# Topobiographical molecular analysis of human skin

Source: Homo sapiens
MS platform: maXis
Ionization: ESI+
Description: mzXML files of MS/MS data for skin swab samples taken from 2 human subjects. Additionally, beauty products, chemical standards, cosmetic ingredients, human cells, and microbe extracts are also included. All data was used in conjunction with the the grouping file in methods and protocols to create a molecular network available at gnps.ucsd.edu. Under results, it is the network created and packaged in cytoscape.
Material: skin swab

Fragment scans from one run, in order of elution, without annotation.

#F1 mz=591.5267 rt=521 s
115.1094; 239
118.0940; 114
160.1409; 118
173.1512; 357
232.1839; 129
247.0511; 110
251.1252; 114
307.1032; 165
333.1700; 122
337.1077; 106
396.2550; 102
487.8613; 106
571.4241; 110
579.4017; 145
579.8989; 168
580.4014; 180
580.8991; 153
582.9504; 600
583.4530; 435
583.9637; 259
587.9108; 278
588.4120; 999
588.9157; 564
589.4077; 278
589.8760; 200
589.9089; 149

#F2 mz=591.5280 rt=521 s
115.1138; 258
117.0944; 121
173.1532; 277
174.1491; 92
231.1972; 125
233.1780; 80
289.2357; 142
347.3078; 75
372.8104; 68
492.5224; 68
540.1539; 72
568.9394; 92
569.4497; 133
571.9390; 77
579.8997; 159
580.4012; 205
580.8909; 111
582.9510; 391
583.4504; 256
583.9496; 224
584.4507; 87
587.7813; 70
587.9108; 352
588.4117; 999
588.9101; 550
589.4100; 461
589.9018; 101

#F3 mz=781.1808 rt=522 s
115.0757; 129
115.1109; 534
117.0912; 331
173.1531; 999
175.1330; 401
210.1230; 114
231.1924; 237
233.1738; 312
244.2122; 114
269.7169; 376
289.2394; 163
347.2913; 173
365.1327; 163
371.2343; 143
387.2746; 124
407.3070; 129
582.2894; 134
582.4025; 252
590.3748; 124
758.0053; 119
772.0745; 223
772.5823; 208
777.9334; 124

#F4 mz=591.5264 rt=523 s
117.0914; 118
135.0989; 91
173.1530; 457
174.1541; 75
231.1936; 230
233.1771; 82
243.1730; 75
247.0509; 98
251.1602; 187
289.2441; 82
329.1732; 89
347.2781; 150
356.7941; 102
568.9359; 93
569.4440; 89
569.9403; 187
579.3978; 118
579.8981; 137
580.3980; 162
580.8993; 100
582.9477; 410
583.4455; 285
583.9487; 225
587.9131; 314
588.4084; 999
588.9084; 767
589.3937; 230
589.8816; 289

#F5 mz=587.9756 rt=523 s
115.1123; 625
117.0902; 483
173.1547; 808
231.1957; 612
251.1664; 469
309.2039; 455
338.2233; 313
347.2828; 272
503.2869; 285
569.4371; 387
579.3955; 999
579.9003; 890
580.3931; 313
582.9442; 808
583.4542; 720
583.9026; 251
584.4112; 917
584.9036; 686
585.4120; 564

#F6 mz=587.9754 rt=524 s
115.1114; 585
117.0906; 339
173.1539; 839
175.1289; 207
231.1949; 240
247.0506; 165
249.0441; 151
280.1837; 443
309.0998; 160
365.1337; 160
405.3229; 170
423.1803; 160
426.2882; 160
559.3641; 207
568.9232; 165
579.3989; 999
579.9030; 665
580.4015; 646
580.9066; 184
582.9499; 443
583.4552; 287
584.4120; 754
584.9094; 292

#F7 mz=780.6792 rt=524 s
115.1106; 999
117.0910; 931
173.1535; 884
175.1341; 250
231.1924; 338
233.1759; 365
235.9139; 182
289.2357; 203
299.2498; 189
365.1324; 311
387.2787; 169
543.3860; 176
545.3692; 203
582.3257; 182
582.3961; 270
582.9139; 324
679.4602; 196
738.8658; 182
772.0736; 277
772.5775; 385
772.9678; 176
776.7422; 182
777.6401; 236
778.5941; 209

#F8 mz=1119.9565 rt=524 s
115.1113; 408
117.0900; 296
133.0891; 112
159.1375; 168
173.1536; 979
174.1578; 200
224.7891; 96
231.1964; 999
232.1969; 252
249.2037; 288
289.2365; 380
290.2464; 292
292.8127; 92
342.8098; 92
347.2767; 300
348.2708; 124
367.2639; 152
405.3246; 168
406.3191; 112
407.3143; 256
463.3552; 140
579.4698; 100
580.4657; 192
582.4277; 140
600.4514; 132
756.5669; 96
813.5736; 148
1101.3230; 96

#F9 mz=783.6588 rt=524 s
115.0737; 64
115.1122; 220
117.0913; 75
173.1532; 321
174.1587; 83
205.2040; 45
231.1954; 132
233.1728; 111
234.1789; 54
331.2518; 43
365.1359; 60
369.2568; 43
369.3447; 53
371.2414; 91
429.2789; 51
552.5154; 43
572.5319; 51
582.4025; 164
582.9152; 49
606.5500; 54
750.5673; 53
772.0742; 57
772.5740; 51
772.6417; 45
780.5944; 991
781.0957; 999
781.5967; 660
782.1009; 347

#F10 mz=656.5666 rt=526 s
115.0749; 356
117.0892; 448
157.1242; 448
215.1620; 299
235.1573; 310
290.7231; 735
291.2180; 310
291.7285; 299
311.2957; 413
320.2447; 310
337.1041; 655
338.1090; 299
339.1137; 322
339.2924; 448
353.2207; 287
467.3970; 310
582.4036; 999
582.8994; 769
583.3958; 471
590.4382; 368
611.3699; 287
611.8763; 276
617.5074; 402
622.4907; 299
647.9794; 747
648.4858; 505
649.5046; 287
653.4171; 299

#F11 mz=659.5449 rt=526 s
99.0821; 108
115.0751; 158
133.0869; 100
153.0851; 100
157.1240; 216
159.1386; 135
206.1400; 100
233.1745; 112
270.7009; 104
276.8922; 120
299.7185; 100
365.1386; 143
411.2676; 135
445.2711; 131
487.3189; 131
582.4064; 324
582.9053; 270
583.3907; 116
611.4338; 100
624.9386; 104
647.9836; 166
648.4747; 193
648.9930; 181
649.4691; 108
656.4969; 853
656.9973; 764
657.4933; 999
658.0040; 131

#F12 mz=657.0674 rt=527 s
99.0789; 394
157.1215; 999
198.0197; 240
227.1322; 240
251.1870; 240
264.1861; 519
290.7228; 375
291.7265; 279
337.1015; 672
338.1077; 355
360.7522; 288
364.2689; 240
367.1440; 250
401.2285; 644
431.3398; 250
458.6779; 288
464.8600; 240
512.6864; 259
579.9532; 307
586.3932; 250
611.4483; 231
647.9825; 855
648.4837; 500
648.9880; 970
650.9619; 307
654.3604; 250
654.5999; 240
655.1713; 240

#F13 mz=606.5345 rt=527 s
117.0914; 728
136.0667; 271
173.1518; 937
177.1635; 250
231.1983; 739
233.1721; 250
243.1716; 312
252.1458; 312
269.7173; 271
271.2146; 260
272.2072; 302
301.2141; 531
329.2563; 271
337.1075; 364
357.2880; 271
365.1373; 749
366.1371; 385
369.2587; 354
385.8090; 594
388.2850; 343
443.8080; 281
571.4127; 354
597.9550; 999
598.4571; 822
598.9567; 416
599.4587; 333
600.4252; 666
600.9292; 437

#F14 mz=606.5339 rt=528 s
101.0985; 70
115.1112; 221
117.0900; 105
118.0960; 87
173.1522; 343
174.1551; 102
175.1336; 75
231.1931; 112
233.1758; 177
261.1099; 105
269.7219; 112
289.2389; 114
291.2110; 107
298.7406; 119
336.9740; 80
347.2780; 73
356.7675; 73
365.1385; 131
366.1377; 102
463.3217; 107
597.9487; 999
598.4608; 440
598.9557; 134
599.4484; 83
600.4282; 211
600.9387; 83
601.4216; 112
604.5333; 87

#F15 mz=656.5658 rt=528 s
111.0800; 211
157.1212; 230
158.1231; 154
175.1403; 179
233.1774; 205
234.1762; 237
253.1409; 166
261.7055; 166
272.1974; 154
290.7233; 173
291.2179; 237
294.2088; 154
296.2345; 154
320.7435; 192
337.1072; 198
338.1076; 230
339.1114; 365
389.2897; 166
447.3242; 211
573.4448; 173
598.4061; 160
619.5169; 205
647.9797; 999
648.0298; 179
648.4860; 391
648.9863; 250
650.4596; 224
650.9530; 198

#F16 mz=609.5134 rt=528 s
115.0749; 53
115.1098; 104
117.0890; 127
159.1383; 85
173.1544; 117
175.1301; 48
214.1530; 49
231.1943; 78
233.1774; 81
269.7181; 102
270.2216; 63
289.2327; 90
291.2200; 63
298.7383; 54
347.2753; 66
369.2563; 51
568.9333; 49
597.9545; 256
598.4559; 256
598.9557; 99
599.4576; 57
600.4355; 207
601.4381; 61
606.4667; 693
606.9711; 999
607.0945; 60
607.4721; 670
607.9718; 132

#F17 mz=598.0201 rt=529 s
115.1113; 484
117.0918; 472
118.0935; 263
157.1231; 239
159.1391; 233
173.1533; 993
174.1541; 245
175.1352; 233
231.1932; 736
233.1735; 331
234.1784; 239
241.1951; 288
243.1758; 270
251.1836; 245
269.7187; 999
272.1979; 202
289.2416; 399
291.2184; 307
298.7393; 404
301.2162; 221
305.2125; 227
307.2455; 196
328.2700; 270
385.8020; 239
405.3242; 337
571.3990; 190
594.4365; 233
596.4916; 453

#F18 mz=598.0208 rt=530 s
115.1116; 355
117.0915; 427
173.1528; 999
174.1567; 141
175.1330; 311
214.1584; 245
231.1934; 471
233.1759; 550
243.1717; 302
269.7193; 657
270.2213; 198
272.1951; 198
289.2350; 390
298.7383; 317
299.2403; 264
301.2191; 333
309.2216; 135
327.7645; 245
328.2612; 324
330.2379; 145
347.2756; 148
356.7800; 151
388.2898; 141
405.3120; 223
464.3665; 141
482.3692; 245
542.3858; 145
596.4861; 195

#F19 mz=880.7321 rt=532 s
115.0736; 30
237.2196; 38
254.2818; 46
266.2833; 131
267.2894; 64
272.2564; 42
284.2986; 241
285.2971; 104
327.7643; 34
365.1344; 30
502.4898; 32
520.5212; 32
538.5203; 215
540.5264; 39
556.5289; 999
557.5319; 419
558.5370; 125
559.5493; 52
718.5823; 58
878.1091; 51

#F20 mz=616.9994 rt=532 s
97.1019; 270
115.1111; 679
117.0892; 389
173.1555; 389
205.1925; 689
231.2030; 380
232.1848; 270
251.0640; 260
251.1623; 310
257.1553; 260
271.1274; 410
365.1343; 320
398.9902; 260
426.3778; 290
608.4153; 769
608.4724; 420
608.9151; 689
609.4236; 389
609.9250; 320
611.9623; 999
612.4716; 380
612.9697; 410
613.4406; 330
613.9308; 320
615.4543; 500

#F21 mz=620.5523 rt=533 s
115.1118; 276
117.0910; 175
173.1544; 490
231.1952; 111
233.1778; 97
280.6930; 104
309.2020; 165
337.1018; 97
347.2795; 122
425.1845; 104
571.7375; 115
608.4122; 140
608.9261; 229
609.4218; 215
609.9299; 115
610.4226; 154
611.9686; 383
612.4691; 362
616.9354; 831
617.4324; 637
617.9323; 999
618.4368; 419

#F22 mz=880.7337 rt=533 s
95.0809; 73
125.1312; 73
175.1316; 77
197.0667; 77
233.1796; 80
240.2732; 77
254.2559; 77
254.2857; 80
266.2855; 384
267.3029; 80
269.7202; 77
272.2534; 121
284.2973; 446
285.2993; 143
297.2760; 73
310.2880; 77
378.3667; 80
454.2135; 73
490.4906; 110
538.5190; 282
539.5281; 157
556.5286; 999
557.5290; 541
558.5399; 230
611.4185; 77
611.9222; 117
718.5784; 227
877.7440; 113

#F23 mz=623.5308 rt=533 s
115.1100; 121
117.0899; 44
173.1548; 129
174.1557; 39
175.1304; 52
272.1944; 38
291.2312; 38
298.7392; 44
327.7428; 36
347.2741; 39
597.9554; 116
598.4590; 73
598.9490; 79
600.4339; 108
611.9694; 79
612.4744; 118
612.9765; 87
613.4675; 51
619.9111; 162
620.4119; 213
620.4850; 999
620.6464; 36
620.9189; 226
620.9868; 970
621.4204; 45
621.4889; 553
621.9256; 47
621.9866; 207

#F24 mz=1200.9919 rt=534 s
293.2036; 372
340.9639; 372
405.3132; 490
425.0775; 372
611.4287; 823
635.9699; 392
666.9479; 372
784.9189; 411
820.3804; 529
908.7418; 411
1171.5198; 431
1195.8993; 431
1196.9065; 999
1197.9200; 784
1198.9043; 490
1198.9806; 431

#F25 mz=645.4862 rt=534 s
123.9441; 68
270.2197; 79
277.0637; 60
296.2653; 66
307.1604; 74
327.7496; 74
365.1367; 118
391.2558; 60
494.2134; 63
544.7192; 60
595.3266; 68
611.4241; 999
611.9240; 434
612.4220; 513
612.5000; 60
612.9244; 258
625.9127; 137
626.4092; 95
626.9525; 74
631.4954; 66
636.9379; 74
639.4637; 60
639.8415; 76
642.4642; 103
642.9785; 100
643.1470; 60
643.5596; 66
645.4770; 100

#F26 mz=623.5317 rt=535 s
115.1095; 44
117.0882; 32
173.1517; 108
231.1980; 58
233.1765; 30
597.9533; 91
598.4537; 75
598.9614; 51
600.4221; 36
611.9636; 81
612.4732; 76
619.4280; 33
619.9100; 139
620.4133; 117
620.4832; 498
620.9161; 55
620.9879; 999
621.4160; 40
621.4865; 479
621.9903; 195

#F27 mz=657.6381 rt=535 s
93.0715; 90
95.0857; 87
117.0883; 75
123.1177; 72
209.0369; 64
222.1408; 70
236.1244; 87
244.1779; 72
269.7233; 70
337.1055; 96
339.2876; 999
340.2928; 611
341.2981; 90
357.3021; 151
358.3045; 96
377.2380; 78
431.3104; 70
465.2882; 72
502.8387; 75
603.5327; 658
604.5371; 290
605.5502; 107
610.4380; 93
611.4250; 133
611.9235; 211
612.4316; 188
621.5413; 261
639.5455; 177

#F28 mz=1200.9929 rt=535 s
116.1188; 316
155.0690; 316
238.1052; 316
239.2109; 366
337.1091; 716
369.9941; 350
611.4182; 383
797.3336; 316
853.3118; 400
946.6094; 250
1195.9011; 333
1196.9141; 999
1197.9135; 600
1198.1321; 366
1198.8639; 250
1198.9878; 533
1199.1187; 383

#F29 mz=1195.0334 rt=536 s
101.0976; 241
115.1089; 457
115.8832; 229
117.0892; 999
157.1232; 265
173.1574; 301
177.1368; 265
185.1316; 229
231.1527; 229
231.1950; 265
275.2334; 289
347.2831; 217
359.9893; 229
485.7067; 241
611.4377; 265
611.9264; 253
612.4312; 241
784.5236; 289
861.8179; 301
959.0327; 229
1012.4420; 325
1178.6829; 241
1178.8750; 156
1192.0514; 241

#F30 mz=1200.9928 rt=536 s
118.0938; 270
173.1532; 256
201.0525; 311
423.1858; 297
565.1385; 256
611.9249; 175
794.2263; 256
860.8027; 297
1195.8683; 648
1196.8857; 999
1197.8947; 567
1198.8916; 202
1198.9554; 351
1199.2240; 229
1199.2974; 256
1199.3689; 216

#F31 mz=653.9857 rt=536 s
109.1074; 57
115.1055; 59
117.0892; 64
203.1724; 67
215.1413; 62
298.7343; 72
337.1064; 999
338.1060; 321
339.1036; 99
339.2824; 383
340.6776; 59
350.2520; 59
365.1645; 72
582.9056; 67
593.9061; 64
603.5306; 153
611.4236; 564
611.9246; 418
612.4319; 304
613.4460; 69
627.4550; 59
627.8980; 59
628.3910; 96
628.8968; 111
629.3801; 64
639.4242; 62
639.5602; 72
650.9027; 67

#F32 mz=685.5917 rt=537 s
115.0763; 173
117.0919; 320
157.1235; 266
206.1360; 153
215.1614; 340
233.1751; 266
243.1723; 193
319.7259; 166
496.2606; 200
585.3802; 180
605.5328; 153
606.4725; 160
611.4247; 999
611.9274; 566
612.4150; 439
644.5826; 186
647.9032; 173
662.3809; 246
665.4525; 220
666.4632; 160
676.9915; 186
679.1411; 153
682.8295; 166
682.8928; 220
683.1636; 160
683.3852; 266
683.5010; 320
683.8881; 220

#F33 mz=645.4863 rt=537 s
173.1509; 74
214.1537; 74
233.1710; 129
290.2492; 87
321.2600; 84
337.1090; 87
349.1440; 74
375.2595; 77
378.7957; 77
386.2968; 81
400.2815; 100
437.2932; 74
598.4515; 84
610.2337; 93
611.4212; 999
611.9249; 602
612.3572; 84
612.4240; 335
612.9358; 139
613.4364; 77
615.9047; 74
619.8960; 84
626.4106; 87
637.1336; 90
640.7923; 77
642.8121; 84
643.1585; 81
643.4903; 119

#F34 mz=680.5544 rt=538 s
177.1129; 48
233.1733; 47
235.1617; 61
251.0482; 48
273.2103; 53
327.0778; 126
331.2466; 59
337.1032; 485
338.1052; 122
365.1353; 999
366.1377; 298
367.1375; 55
383.1385; 337
384.1454; 56
417.3045; 45
439.2043; 247
440.2053; 126
495.2682; 126
496.2686; 64
608.4009; 58
611.4208; 273
611.9245; 151
612.4338; 58
612.9379; 45
619.4179; 66
663.4543; 545
664.4605; 259
665.4597; 56

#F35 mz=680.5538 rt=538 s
157.1209; 90
175.1366; 45
215.1644; 41
233.1732; 59
251.0460; 45
298.7445; 53
307.1048; 47
327.0758; 148
328.0796; 43
337.1039; 474
338.1131; 113
365.1357; 999
366.1387; 321
367.1400; 56
383.1383; 199
384.1404; 58
439.2040; 144
440.2100; 71
495.2637; 101
496.2644; 44
607.3888; 89
611.4225; 79
611.9257; 61
612.4164; 37
663.4501; 534
664.4521; 194
665.4577; 70
677.5271; 44

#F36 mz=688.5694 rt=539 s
115.0768; 107
117.0934; 205
133.0912; 102
157.1236; 324
175.0997; 98
176.1431; 107
215.1619; 145
251.1644; 111
290.7269; 98
329.2448; 111
331.1633; 107
351.2348; 111
527.3599; 102
611.4205; 419
643.4243; 132
650.4712; 115
656.8912; 120
677.0040; 192
677.4965; 252
679.9995; 137
685.1739; 162
685.4358; 734
685.5135; 999
686.0168; 918
686.1379; 158
686.4377; 675
686.5200; 457
687.0165; 273

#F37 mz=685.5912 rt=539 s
117.0906; 752
157.1214; 449
174.1563; 303
218.9280; 303
245.1322; 359
338.1084; 427
366.1485; 314
367.1345; 303
378.7486; 303
496.2630; 382
497.2705; 292
552.3277; 337
611.4273; 505
611.9176; 999
612.4136; 314
664.4581; 505
665.4601; 314
666.4521; 337
677.0012; 438
678.0230; 393
679.4926; 404
682.1942; 326
682.8346; 427
683.0194; 471
683.1609; 483
683.5306; 359
683.8244; 303
683.9360; 303

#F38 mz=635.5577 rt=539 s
115.1121; 345
117.0894; 467
165.0866; 172
171.1017; 187
173.1522; 345
175.1303; 273
233.1798; 330
247.1909; 172
291.1199; 194
298.7350; 187
359.7775; 201
395.3697; 546
396.3842; 259
414.3790; 172
502.8689; 187
545.3774; 237
583.4769; 172
584.4753; 316
597.9645; 194
605.4486; 187
608.4185; 172
616.5009; 172
619.6445; 201
626.9771; 999
627.4728; 718
627.9849; 180
629.9664; 216
633.4351; 201

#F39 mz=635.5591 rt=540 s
115.1110; 410
117.0903; 296
173.1536; 645
175.1323; 205
231.1951; 193
233.1768; 164
241.1965; 114
269.7188; 246
270.2231; 173
289.2356; 176
291.2160; 103
298.7354; 135
301.2169; 126
327.7587; 155
328.2604; 129
337.0998; 103
347.2794; 114
359.2553; 135
370.2614; 120
487.3289; 103
599.4519; 114
626.9730; 999
627.4769; 794
627.9724; 349
628.4879; 173
629.4598; 205
631.9298; 114
633.4541; 152

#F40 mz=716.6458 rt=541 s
109.1003; 66
177.0901; 87
236.2406; 68
252.2651; 247
253.2842; 60
264.2675; 999
265.2712; 237
266.2680; 126
282.2779; 105
283.2628; 255
291.2865; 76
298.7445; 68
318.1706; 63
420.9677; 66
444.3402; 76
518.4943; 79
519.4918; 105
536.4307; 63
536.5018; 523
537.5056; 273
538.5157; 116
554.5146; 82
555.5112; 76
576.9396; 63
612.9327; 63
698.5560; 665
699.5612; 392
700.5468; 97

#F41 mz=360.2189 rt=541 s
105.0328; 392
106.0369; 46
163.0747; 999
164.0786; 137

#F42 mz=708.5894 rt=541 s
327.0764; 135
337.1106; 45
359.2351; 32
365.1350; 999
366.1378; 296
367.1347; 53
383.1367; 158
384.1424; 38
439.2019; 178
440.2027; 52
495.2654; 194
496.2631; 49
551.3394; 36
640.9396; 31
663.4506; 174
664.4630; 65
665.4574; 45
683.1467; 32
706.4903; 61

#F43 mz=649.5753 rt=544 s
115.1131; 47
173.1535; 36
231.1979; 31
337.1047; 999
338.1078; 191
640.9894; 33
645.9519; 104
646.4557; 123
646.9557; 112
647.4648; 64
647.9367; 31

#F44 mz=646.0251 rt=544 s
115.1125; 262
173.1520; 366
185.1344; 143
231.1942; 183
233.1726; 188
255.2280; 252
256.2314; 148
289.2298; 173
337.1049; 999
626.9785; 208
637.4513; 450
637.9410; 618
638.4474; 317
639.1228; 227
640.9866; 282
641.4817; 322
641.9429; 292
642.4513; 445
642.9446; 213
643.4851; 257
644.1409; 218
644.4894; 391

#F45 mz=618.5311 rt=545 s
115.1103; 298
117.0914; 556
157.1203; 76
166.1284; 99
173.1542; 999
174.1578; 180
175.1330; 356
203.1666; 68
231.1947; 629
232.1950; 89
233.1738; 436
234.1773; 97
269.2555; 74
289.2402; 241
290.2299; 114
291.2182; 381
292.2165; 80
349.2561; 108
350.2642; 110
377.2848; 93
407.2990; 296
408.3009; 64
465.3459; 136
523.3887; 106
524.3774; 78
581.4296; 138
608.4136; 70
616.9396; 68

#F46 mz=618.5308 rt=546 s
115.0755; 46
115.1112; 303
117.0905; 381
159.1386; 91
173.1534; 999
174.1561; 130
175.1313; 339
176.1369; 61
203.1653; 48
231.1949; 318
232.1909; 69
233.1746; 394
234.1736; 60
249.2058; 43
289.2350; 156
290.2385; 43
291.2159; 339
292.2196; 75
347.2743; 78
349.2630; 137
387.2906; 43
407.3020; 134
425.3102; 57
465.3415; 93
524.3932; 50
541.3898; 46
582.4346; 51
599.4438; 79

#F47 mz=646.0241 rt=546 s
115.1122; 490
117.0908; 329
173.1546; 407
231.1992; 317
251.1622; 192
289.2363; 196
305.1016; 227
307.1008; 208
309.2043; 259
337.1060; 262
347.2762; 219
561.3381; 188
637.3761; 165
637.4411; 670
637.9420; 490
638.4473; 333
640.9924; 290
641.4891; 274
641.9510; 368
642.4508; 999
642.9513; 400
643.4953; 286
644.1478; 165
644.4767; 266

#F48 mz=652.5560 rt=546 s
115.1109; 46
117.0918; 66
159.1347; 35
173.1543; 95
175.1317; 46
231.1947; 66
289.2366; 41
337.1060; 576
338.1074; 68
339.1114; 45
626.9771; 88
627.9830; 41
629.4529; 53
640.9901; 44
641.4991; 43
641.9904; 53
642.4921; 32
648.9301; 141
649.4355; 207
649.5042; 999
649.9431; 90
650.0068; 954
650.5099; 606
651.0087; 253

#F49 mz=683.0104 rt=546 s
115.1117; 89
283.2538; 109
330.2349; 86
337.1060; 524
338.1082; 293
339.1115; 129
365.1363; 818
366.1354; 811
367.1389; 171
441.3320; 82
455.2653; 82
493.3881; 76
496.2730; 89
629.5496; 86
639.9985; 89
640.4438; 999
640.9446; 795
641.4532; 208
641.9566; 105
648.4235; 76
651.4416; 145
656.4221; 109
657.9099; 135
658.9146; 105
663.4479; 96
663.5237; 96
679.4475; 158
680.4138; 92

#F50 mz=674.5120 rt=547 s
173.1509; 62
179.1006; 59
184.0703; 80
283.2593; 131
284.2586; 62
298.2798; 96
298.7538; 72
303.9463; 64
327.7482; 67
337.1045; 265
365.1360; 844
380.9431; 67
432.2158; 67
464.2131; 62
547.3311; 64
554.4147; 75
621.4297; 62
627.5022; 64
640.4453; 927
640.9481; 999
641.4471; 367
653.4232; 64
665.4866; 62
671.4572; 64
671.5277; 62
671.9538; 145
672.4962; 104
674.5160; 102

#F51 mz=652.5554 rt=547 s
115.1120; 44
117.0906; 46
173.1539; 75
231.1934; 58
337.1035; 396
338.1055; 102
626.9757; 79
627.4777; 99
629.9544; 30
640.9915; 65
641.4930; 75
641.9940; 48
648.9365; 153
649.4323; 123
649.5051; 987
649.9327; 94
650.0054; 999
650.4339; 54
650.5093; 525
651.0103; 117
